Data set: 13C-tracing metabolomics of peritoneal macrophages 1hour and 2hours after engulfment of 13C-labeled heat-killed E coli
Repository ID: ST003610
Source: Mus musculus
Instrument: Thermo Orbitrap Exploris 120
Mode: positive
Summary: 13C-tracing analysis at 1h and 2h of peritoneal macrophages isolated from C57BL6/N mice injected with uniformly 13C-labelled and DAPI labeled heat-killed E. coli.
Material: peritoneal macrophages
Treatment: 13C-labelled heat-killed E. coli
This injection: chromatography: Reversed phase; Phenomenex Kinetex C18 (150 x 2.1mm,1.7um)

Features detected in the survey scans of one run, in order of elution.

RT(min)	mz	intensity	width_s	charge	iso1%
0.58	764.833	2.1e5	1	-	-
0.58	288.919	1.8e5	2	-	-
0.58	725.861	1.7e5	1	-	-
0.58	616.939	1.7e5	1	-	-
0.58	329.010	1.6e5	1	-	-
0.58	304.896	1.5e5	1	-	-
0.58	275.038	1.3e5	1	-	-
0.59	846.826	1.1e6	1	-	-
0.59	736.858	1.1e6	1	-	-
0.59	668.870	1.1e6	1	-	-
0.59	880.819	1.0e6	1	-	-
0.59	820.819	9.6e5	1	-	-
0.59	888.806	8.1e5	1	-	-
0.59	804.845	7.4e5	1	-	-
0.59	600.883	7.4e5	1	-	-
0.59	914.813	7.0e5	1	-	-
0.59	872.832	6.2e5	1	-	-
0.59	178.059	5.2e5	2	-	-
0.59	813.334	5.1e5	1	-	-
0.59	974.814	5.0e5	1	-	-
0.59	200.041	4.9e5	2	-	-
0.59	711.352	4.4e5	1	-	-
0.59	207.051	3.9e5	2	-	-
0.59	175.144	3.1e5	2	-	-
0.59	787.327	2.6e5	1	-	-
0.59	546.988	2.5e5	1	-	-
0.59	767.842	1.9e5	1	-	-
0.59	193.035	1.8e5	2	-	-
0.59	870.952	1.8e5	1	-	-
0.59	411.013	1.7e5	1	-	-
0.59	733.848	1.7e5	1	-	-
0.59	699.855	1.6e5	1	-	-
0.59	734.812	1.1e6	1	-	-
0.59	202.078	1.1e6	18	-	-
0.59	598.837	1.0e6	1	-	-
0.59	666.825	1.0e6	1	-	-
0.59	530.849	1.0e6	1	-	-
0.59	802.799	9.2e5	1	-	-
0.59	760.820	9.1e5	1	-	-
0.59	828.808	8.6e5	1	-	-
0.59	726.825	8.3e5	1	-	-
0.59	326.887	8.2e5	1	-	-
0.59	608.869	7.5e5	1	-	-
0.59	870.787	7.2e5	1	-	-
0.59	794.812	6.6e5	1	-	-
0.59	862.800	6.4e5	1	-	-
0.59	896.795	5.1e5	1	-	-
0.59	190.912	5.1e5	1	-	-
0.59	448.885	4.8e5	1	-	-
0.59	70.542	4.3e5	1	-	-
0.59	616.856	4.3e5	1	-	-
0.59	938.775	4.0e5	1	-	-
0.59	779.340	3.9e5	1	-	-
0.59	78.096	3.7e5	1	-	-
0.59	956.794	3.5e5	1	-	-
0.59	260.898	3.0e5	1	-	-
0.59	85.651	2.6e5	1	-	-
0.59	336.016	2.3e5	1	-	-
0.59	124.923	2.1e5	1	-	-
0.59	197.101	1.7e5	2	-	-
0.59	328.885	1.1e5	1	-	-
0.60	692.833	1.2e6	1	-	-
0.60	886.763	2.3e5	1	-	-
0.60	207.972	7.7e5	1	-	-
0.60	246.156	6.2e5	4	-	-
0.60	246.181	5.0e5	1	-	-
0.60	196.878	3.4e5	2	-	-
0.60	261.088	3.3e5	1	-	-
0.60	260.197	3.1e5	1	-	-
0.60	222.029	2.9e5	1	-	-
0.60	223.946	2.4e5	1	-	-
0.60	268.163	1.4e5	2	-	-
0.60	305.001	1.3e5	2	-	-
0.61	206.894	1.2e6	1	-	-
0.61	82.945	1.2e6	1	-	-
0.61	164.008	1.1e6	1	-	-
0.61	185.990	1.0e6	1	-	-
0.61	106.050	9.8e5	2	-	-
0.61	238.863	9.7e5	2	-	-
0.61	280.092	9.5e5	1	-	-
0.61	191.040	9.3e5	2	-	-
0.61	208.891	9.1e5	1	-	-
0.61	177.025	8.7e5	1	-	-
0.61	155.043	7.0e5	1	-	-
0.61	123.594	6.9e5	1	-	-
0.61	133.061	6.6e5	1	-	-
0.61	150.014	6.5e5	1	-	-
0.61	224.886	6.3e5	2	-	-
0.61	112.896	6.2e5	1	-	-
0.61	222.868	6.0e5	1	-	-
0.61	257.949	5.9e5	1	-	-
0.61	199.991	5.0e5	1	-	-
0.61	296.066	4.0e5	1	-	-
0.61	239.106	3.7e5	1	-	-
0.61	224.865	3.6e5	1	-	-
0.61	295.932	3.3e5	1	-	-
0.61	302.829	3.1e5	1	-	-
0.61	240.860	3.0e5	2	-	-
0.61	193.082	3.0e5	1	-	-
0.61	265.931	2.7e5	1	-	-
